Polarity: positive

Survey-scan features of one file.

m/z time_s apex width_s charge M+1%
577.560 909 1.8e1 4 - -
646.643 909 1.8e1 8 - -
285.915 909 1.3e1 4 - -
112.971 909 1.0e1 4 - -
649.688 909 7.1e0 4 - -
557.508 909 6.1e0 4 - -
467.281 909 6.1e0 3 - -
101.511 910 3.9e1 10 - -
117.968 910 2.1e1 7 - -
454.450 910 9.1e0 5 - -
540.563 910 2.7e1 7 - -
606.616 910 2.6e1 4 - -
165.998 911 3.9e1 3 - -
102.131 911 1.9e1 6 - -
586.537 911 1.6e1 5 - -
522.508 911 3.3e1 8 - -
636.655 911 2.5e1 4 - -
512.527 911 2.2e1 4 - -
167.997 911 1.7e1 5 - -
109.524 911 1.3e1 5 - -
126.964 911 7.1e0 4 - -
358.844 911 7.1e0 4 - -
142.997 912 3.0e1 9 - -
508.489 912 2.4e1 4 - -
402.837 912 1.4e1 3 - -
724.676 912 1.0e1 4 - -
655.602 912 8.1e0 7 - -
141.962 912 4.3e1 7 - -
582.595 912 2.0e1 6 - -
273.176 912 1.1e1 3 - -
101.014 913 3.5e1 38 - -
554.581 913 2.9e1 5 1 38
563.557 913 2.3e1 4 - -
525.538 913 1.9e1 7 - -
650.654 913 1.8e1 4 - -
511.506 913 1.3e1 5 - -
125.977 913 1.1e1 3 - -
622.632 913 2.5e1 7 - -
624.645 913 2.4e1 4 - -
595.613 913 1.9e1 5 - -
